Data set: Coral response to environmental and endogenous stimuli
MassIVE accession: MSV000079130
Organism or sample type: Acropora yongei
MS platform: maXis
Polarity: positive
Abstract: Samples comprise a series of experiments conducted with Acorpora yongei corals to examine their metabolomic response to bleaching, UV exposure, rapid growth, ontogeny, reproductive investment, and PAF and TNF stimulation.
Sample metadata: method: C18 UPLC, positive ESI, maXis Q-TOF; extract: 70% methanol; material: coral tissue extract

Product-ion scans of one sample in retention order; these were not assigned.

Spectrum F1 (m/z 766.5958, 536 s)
strong (>30%): 184.072
medium (5-30%): 560.832 430.921 421.885 362.936 294.938 271.975 270.978 226.950 185.078 145.045
weak (<5%): 764.504 537.233 286.915 186.073 158.968 124.995 114.064

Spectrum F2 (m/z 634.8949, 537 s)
strong (>30%): 226.953
medium (5-30%): 579.467 538.477 497.800 393.359 383.892 364.909 362.927 295.204 253.143 239.089 235.141 227.955 185.076 178.122 158.964 140.957 107.963

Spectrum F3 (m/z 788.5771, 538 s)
strong (>30%): 731.492 730.485 729.488 611.408 515.258 452.932 449.090 447.897 339.863 333.244 311.922 310.921 293.176 244.968 226.955 204.041 200.946 146.982

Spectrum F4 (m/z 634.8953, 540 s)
strong (>30%): 226.952
medium (5-30%): 632.440 588.208 547.286 500.457 421.220 367.277 361.896 323.228 300.965 294.939 263.125 249.153 247.917 237.960 227.951 193.163 158.960

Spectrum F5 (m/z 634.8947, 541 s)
strong (>30%): 226.949
medium (5-30%): 632.498 602.331 404.225 343.927 342.283 330.244 329.239 305.214 295.192 259.924 249.154 243.933 179.141 158.965 151.147 131.030 95.088

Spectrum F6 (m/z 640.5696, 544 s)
strong (>30%): 638.538 637.367 637.040 630.697 608.392 522.235 514.230 335.151 334.867 298.208 297.338 297.206 226.950 200.941 195.181 153.159 144.100 111.077

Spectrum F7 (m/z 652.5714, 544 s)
strong (>30%): 650.431 368.277 362.951 360.211 353.272 277.910 244.975 242.970 226.953 217.924 216.921 205.161 179.181 158.961 149.139 148.935 107.084 96.027

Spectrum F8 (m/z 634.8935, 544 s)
strong (>30%): 633.150 226.952 158.961
medium (5-30%): 633.359 578.845 439.840 429.310 349.266 329.247 318.274 299.273 296.913 294.934 277.900 262.929 230.934 208.895 200.955

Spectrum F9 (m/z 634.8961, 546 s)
strong (>30%): 633.148 430.911 226.955
medium (5-30%): 632.449 599.399 578.300 569.067 551.253 498.903 432.935 363.930 362.922 329.250 325.164 294.945 246.154 242.155 158.960

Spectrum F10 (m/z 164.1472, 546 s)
strong (>30%): 135.103 134.097
medium (5-30%): 151.124 150.127 149.118 148.108 146.078 136.104 132.082 121.987 121.087 120.082 105.055
weak (<5%): 136.882

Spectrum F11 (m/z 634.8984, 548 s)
strong (>30%): 226.950
medium (5-30%): 632.524 493.373 452.136 434.890 421.286 397.224 362.925 355.267 321.124 294.940 289.927 277.177 256.103 216.109 163.113 158.965 130.061

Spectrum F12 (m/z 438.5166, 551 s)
strong (>30%): 436.498 434.678 391.805 383.404 365.243 365.182 326.906 305.248 298.182 270.311 237.111 226.947 214.252 186.227 175.959

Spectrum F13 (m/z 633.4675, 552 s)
strong (>30%): 226.949
medium (5-30%): 633.459 513.408 476.323 405.321 359.874 333.223 287.240 265.192 227.952 227.032 219.177 218.930 159.079 158.965 157.098 147.114 123.045

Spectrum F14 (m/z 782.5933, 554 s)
strong (>30%): 764.561 336.930 184.071
medium (5-30%): 770.498 765.563 446.912 446.373 430.939 422.221 415.285 394.296 393.297 294.926 283.102 275.195 243.934 226.950 200.947

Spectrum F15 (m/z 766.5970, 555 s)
strong (>30%): 394.300 393.297 184.073
medium (5-30%): 395.299
weak (<5%): 396.300 226.955 185.079 124.999

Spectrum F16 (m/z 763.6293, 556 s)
strong (>30%): 393.298
medium (5-30%): 394.301 184.073
weak (<5%): 395.304

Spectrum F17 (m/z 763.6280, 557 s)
strong (>30%): 393.298
medium (5-30%): 395.299 394.303 184.074

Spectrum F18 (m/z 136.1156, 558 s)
strong (>30%): 121.088 120.080
medium (5-30%): 134.096 122.090 119.132 119.071 118.064 117.058 108.080 107.060 106.064 105.057 104.048 95.070 65.887
weak (<5%): 107.073 93.068

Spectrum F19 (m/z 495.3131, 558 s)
strong (>30%): 465.342 457.315 413.278 385.181 349.236 329.842 318.878 293.156 272.893 257.120 226.949 200.048 193.083 181.054 158.964 157.090 109.101 90.978

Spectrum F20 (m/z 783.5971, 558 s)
strong (>30%): 413.263 394.303 393.297 185.071 184.077
medium (5-30%): 583.768 581.390 556.893 514.911 430.937 415.282 414.273 404.958 395.299 310.926 307.164 229.786 226.952

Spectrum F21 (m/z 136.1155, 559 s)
strong (>30%): 122.090 121.088 120.080 106.064
medium (5-30%): 134.095 123.096 123.060 119.072 117.066 108.079 107.065 105.053 104.058 101.035 93.055
weak (<5%): 121.992 121.873 103.057

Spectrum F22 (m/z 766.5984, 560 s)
strong (>30%): 184.072
medium (5-30%): 766.607 583.868 482.362 465.217 446.909 425.935 394.299 393.296 362.928 304.154 287.975 226.952 186.079 185.073 158.962 124.998 104.108

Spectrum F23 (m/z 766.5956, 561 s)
strong (>30%): 184.073
medium (5-30%): 488.876 442.951 413.253 399.255 394.323 394.297 393.293 390.889 362.928 294.936 232.889 226.952 185.077 175.956 158.967 149.134
weak (<5%): 764.531

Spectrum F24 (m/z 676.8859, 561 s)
strong (>30%): 404.920 336.926 270.980 200.950 158.964
medium (5-30%): 545.450 468.891 413.264 395.751 394.311 375.204 336.114 329.242 309.135 201.045 193.155 135.001 132.985

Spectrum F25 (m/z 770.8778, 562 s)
strong (>30%): 430.912 362.922 226.950 184.074 158.965
medium (5-30%): 639.901 499.168 497.209 437.230 420.890 413.268 399.191 352.912 306.906 294.942 265.971 186.079 185.085

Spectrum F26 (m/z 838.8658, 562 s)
strong (>30%): 431.944 430.915 362.923 226.953
medium (5-30%): 836.795 783.571 772.491 770.495 701.423 587.876 498.896 489.901 431.909 431.875 378.913 301.121 294.941 227.943

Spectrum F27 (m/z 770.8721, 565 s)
strong (>30%): 768.586 430.919 362.924 294.942 226.953 184.073
medium (5-30%): 591.448 561.882 500.935 432.922 427.144 365.929 242.926 200.952 195.881 185.074 158.963 98.987

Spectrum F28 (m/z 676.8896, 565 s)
strong (>30%): 200.953
medium (5-30%): 659.512 589.306 532.532 525.355 447.928 431.387 430.912 404.916 391.183 370.205 336.927 305.137 268.956 266.972 243.943 237.114 133.100

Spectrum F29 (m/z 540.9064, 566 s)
strong (>30%): 200.953
medium (5-30%): 515.413 507.801 503.263 496.385 399.322 382.190 357.056 336.917 269.955 267.163 229.949 226.953 202.954 200.862 165.924 129.995 109.049

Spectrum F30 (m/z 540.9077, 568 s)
strong (>30%): 200.953
medium (5-30%): 539.351 539.259 538.474 473.328 451.266 383.192 334.267 298.919 266.978 252.881 252.138 233.153 230.937 226.953 158.963 135.001 105.065

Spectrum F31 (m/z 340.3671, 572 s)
strong (>30%): 326.174 323.248 275.131 269.123 177.156 116.107 88.075

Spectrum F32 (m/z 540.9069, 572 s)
strong (>30%): 200.951
medium (5-30%): 539.336 520.586 498.334 446.305 437.215 415.235 345.232 303.025 284.288 252.879 251.119 243.940 226.945 226.871 197.977 158.961 134.995

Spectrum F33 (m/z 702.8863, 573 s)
strong (>30%): 226.952
medium (5-30%): 504.868 430.920 419.292 403.345 363.929 362.929 362.846 347.891 336.932 294.934 294.873 291.234 253.147 227.956 200.972 197.081 158.963

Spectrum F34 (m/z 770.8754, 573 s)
strong (>30%): 430.915 362.926 226.952 184.073
medium (5-30%): 768.555 650.858 611.538 504.926 498.902 497.405 416.887 399.243 373.356 344.218 294.936 227.954 185.076 143.103

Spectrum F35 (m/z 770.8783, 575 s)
strong (>30%): 430.907 362.924 294.940 226.949 184.071
medium (5-30%): 768.583 767.572 644.489 617.480 544.789 444.878 436.880 418.036 404.920 302.209 277.146 265.968 158.963

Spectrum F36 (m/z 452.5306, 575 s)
strong (>30%): 433.219 432.233 413.269 412.169 345.189 323.156 295.141 287.131 256.301 242.287 235.132 230.912 228.279 221.117 214.249 123.118
medium (5-30%): 371.173

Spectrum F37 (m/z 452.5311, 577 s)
strong (>30%): 436.102 419.661 418.313 382.306 378.413 358.862 322.834 315.199 296.154 293.165 270.314 238.114 237.117 179.101 174.126 174.079 173.077 139.075

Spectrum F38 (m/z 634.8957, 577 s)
strong (>30%): 226.950 158.965
medium (5-30%): 575.449 570.794 473.356 441.301 393.299 362.931 294.943 279.085 277.176 263.116 237.154 227.951 188.140 185.128 156.940 90.976

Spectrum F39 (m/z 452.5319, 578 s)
strong (>30%): 422.390 329.238 322.245 321.121 301.135 300.873 298.777 297.101 285.192 249.179 228.266 221.111 219.098 182.890 172.005 139.115 113.097 90.972

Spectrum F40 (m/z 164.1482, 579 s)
strong (>30%): 148.112 135.103 134.096
medium (5-30%): 164.148 154.076 150.120 149.120 147.107 136.106 133.090 132.079 123.100 122.094 121.087 120.832 120.080 118.065 91.052

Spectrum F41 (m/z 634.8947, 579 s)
strong (>30%): 226.951
medium (5-30%): 631.431 501.349 474.921 452.860 430.903 390.872 364.160 362.927 362.851 360.225 357.887 337.103 294.943 232.913 227.954 205.046 158.966

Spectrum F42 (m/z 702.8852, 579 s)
strong (>30%): 430.915 362.926 226.953
medium (5-30%): 640.822 633.883 624.862 566.899 556.849 519.867 500.917 500.850 432.918 428.868 415.213 363.930 294.937 227.958 135.000

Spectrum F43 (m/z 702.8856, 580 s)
strong (>30%): 226.950
medium (5-30%): 432.872 430.917 362.930 294.935 285.838 227.949 158.962 135.000
weak (<5%): 701.379 540.884 474.357 430.848 415.395 365.133 284.188 228.954 200.954

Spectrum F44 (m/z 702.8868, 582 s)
strong (>30%): 362.924 226.951
medium (5-30%): 638.871 636.825 478.839 461.342 434.896 434.851 430.915 422.874 393.307 345.228 311.186 294.939 227.958 200.954 159.968 158.960

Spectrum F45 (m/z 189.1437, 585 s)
strong (>30%): 149.123 135.100 134.095
medium (5-30%): 174.132 173.104 172.105 159.091 150.129 148.110 145.084 144.076 143.089 128.963 118.969 118.050 107.080 106.063
weak (<5%): 136.183

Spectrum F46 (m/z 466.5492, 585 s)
strong (>30%): 464.505 448.265 407.312 399.267 329.235 281.111 262.919 252.176 217.120 179.069 159.967 158.989 158.972 152.151 140.962 129.986 90.978
medium (5-30%): 123.116

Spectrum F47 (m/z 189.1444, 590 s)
strong (>30%): 149.119 134.096
medium (5-30%): 175.136 174.117 173.106 160.114 150.123 146.092 145.093 144.081 135.099 128.960 121.088 120.076 106.921 106.905 101.965

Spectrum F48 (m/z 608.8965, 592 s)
strong (>30%): 336.923 200.952
medium (5-30%): 606.818 408.885 395.080 378.923 357.893 337.855 321.126 271.129 269.094 266.928 265.966 242.940 226.952 158.969 157.801 123.045

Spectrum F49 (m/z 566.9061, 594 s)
strong (>30%): 226.951 158.962
medium (5-30%): 498.401 297.000 279.123 227.950
weak (<5%): 565.397 407.200 393.041 363.141 362.923 349.181 336.929 294.949 230.929 229.004 153.047 129.983

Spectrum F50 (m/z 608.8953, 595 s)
strong (>30%): 404.916 336.926 226.953 200.951
medium (5-30%): 607.391 576.898 541.808 493.212 475.409 449.122 431.926 430.909 406.193 387.243 366.250 347.117 268.928 158.960

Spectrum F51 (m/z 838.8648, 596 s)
strong (>30%): 498.900 431.919 430.916 362.927 226.952
medium (5-30%): 803.807 627.443 567.891 566.877 514.912 499.899 468.560 467.531 453.781 432.925 294.933 200.953 158.964

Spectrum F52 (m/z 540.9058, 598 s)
strong (>30%): 200.950
medium (5-30%): 405.348 399.209 375.121 336.930 330.879 302.168 272.320 242.916 235.135 230.918 226.954 201.953 177.087 158.962 126.139 109.101 98.917

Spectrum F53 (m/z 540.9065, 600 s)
strong (>30%): 200.951
medium (5-30%): 538.264 491.289 479.333 467.310 423.212 381.805 374.233 367.178 317.915 310.927 302.927 226.954 181.085 158.962 135.001 129.985 117.088

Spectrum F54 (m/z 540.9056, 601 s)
strong (>30%): 200.952
medium (5-30%): 523.284 401.188 357.897 298.911 294.933 285.128 269.947 239.959 230.930 226.946 222.109 202.985 158.964 135.116 135.003 132.987 129.983

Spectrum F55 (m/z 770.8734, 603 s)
strong (>30%): 362.929 226.950
medium (5-30%): 762.002 700.469 563.232 500.348 498.896 466.511 451.888 432.912 430.912 380.182 351.176 325.164 294.941 280.894 227.954 158.964

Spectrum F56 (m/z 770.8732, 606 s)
strong (>30%): 430.911 362.927 226.951 158.965
medium (5-30%): 434.907 431.916 409.293 386.219 363.936 363.162 294.865 249.100 226.890 202.994 184.080 175.038 149.020 140.959

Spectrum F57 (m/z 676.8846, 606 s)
strong (>30%): 404.913 336.926 270.972 226.953 200.953
medium (5-30%): 642.924 612.580 466.530 430.905 429.751 403.212 389.256 317.188 311.922 294.941 268.940 265.961 223.095

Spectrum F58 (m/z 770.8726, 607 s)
strong (>30%): 430.911 362.928 294.936 226.949
medium (5-30%): 750.782 616.846 498.895 452.884 447.896 430.972 363.924 362.858 298.959 258.039 243.937 184.074 158.955 123.943

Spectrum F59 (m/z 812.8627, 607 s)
strong (>30%): 472.908 404.912 336.928 226.948 184.072 158.962
medium (5-30%): 809.556 743.504 540.877 493.385 466.560 423.203 380.921 363.924 294.937 228.956 149.017 135.000

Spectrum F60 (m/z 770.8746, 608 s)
strong (>30%): 362.928 226.951
medium (5-30%): 732.858 566.878 543.414 498.906 465.328 464.920 430.917 408.271 364.946 336.927 294.937 200.948 185.078 184.076 158.962 124.997

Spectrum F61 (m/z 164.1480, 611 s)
strong (>30%): 135.103 134.095
medium (5-30%): 149.119 148.111 147.094 146.098 136.105 136.077 132.022 122.091 121.084 120.079 119.069 108.076 107.073 106.060 94.059 93.067

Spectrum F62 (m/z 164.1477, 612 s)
strong (>30%): 149.117 148.110 135.102 134.093
medium (5-30%): 162.125 150.116 147.105 146.074 136.107 132.078 130.060 122.099 121.086 120.077 118.066 105.054 104.050 91.049

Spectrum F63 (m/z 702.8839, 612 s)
strong (>30%): 226.949
medium (5-30%): 629.541 466.533 430.905 363.906 362.922 294.940 207.104 158.964 90.975
weak (<5%): 668.804 566.886 498.886 363.937 296.862 295.936 260.977 257.079

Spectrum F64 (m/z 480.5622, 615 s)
strong (>30%): 478.276 477.371 421.254 393.001 389.175 343.219 343.138 283.261 256.305 252.872 247.086 211.030 209.074 207.919 206.939 172.116 164.937 142.957

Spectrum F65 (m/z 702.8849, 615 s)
strong (>30%): 362.925 226.950
medium (5-30%): 498.840 430.992 430.915 347.180 294.938 268.113 227.952 158.962 134.998
weak (<5%): 536.408 499.322 472.900 437.195 430.835 299.003 273.866

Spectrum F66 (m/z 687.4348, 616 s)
strong (>30%): 685.506 685.437 684.441 620.906 619.542 618.825 540.254 430.927 429.972 350.940 335.241 323.091 307.107 236.136 227.948 226.950 200.952 107.967

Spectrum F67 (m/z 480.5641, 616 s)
strong (>30%): 478.548 478.243 465.237 350.969 343.132 283.078 274.139 256.287 242.282 216.928 140.956 135.002
medium (5-30%): 477.986 474.794 380.913 200.948

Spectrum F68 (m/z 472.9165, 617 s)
strong (>30%): 200.952
medium (5-30%): 471.383 471.344 407.143 402.227 336.923 331.170 291.890 278.936 270.980 268.962 261.173 250.941 227.947 226.962 201.949 162.999 129.989

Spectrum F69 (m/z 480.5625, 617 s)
strong (>30%): 478.790 478.529 437.327 421.205 393.356 393.214 375.254 344.196 343.141 342.261 307.143 273.163 243.945 226.950 216.921 215.072 208.935 140.966

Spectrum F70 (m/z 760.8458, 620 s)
strong (>30%): 352.898 336.923 226.950 216.919 200.954
medium (5-30%): 757.611 685.134 551.839 514.372 488.847 442.890 404.915 379.908 362.926 353.908 348.034 286.959 206.141

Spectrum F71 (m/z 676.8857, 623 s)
strong (>30%): 336.924 200.950 158.962
medium (5-30%): 515.881 493.806 488.874 480.558 404.922 389.099 337.947 288.242 276.928 271.973 270.982 268.934 226.953 201.947 93.032

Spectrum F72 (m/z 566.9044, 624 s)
strong (>30%): 226.950 158.963
medium (5-30%): 506.286 360.188 297.139 227.956 162.943
weak (<5%): 421.205 362.920 359.022 295.006 294.930 235.123 218.921 200.954 161.162 160.968 110.097

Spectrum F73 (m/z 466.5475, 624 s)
strong (>30%): 464.252 419.234 391.211 386.056 385.188 361.254 299.914 289.115 265.968 263.210 242.285 231.927 226.947 200.955 158.964 154.052 152.834 129.985

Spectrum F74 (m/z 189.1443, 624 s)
strong (>30%): 149.118 134.096
medium (5-30%): 175.131 174.106 173.110 161.119 160.108 152.107 150.125 148.110 147.092 145.096 145.074 135.099 128.963 121.084 106.899 100.955
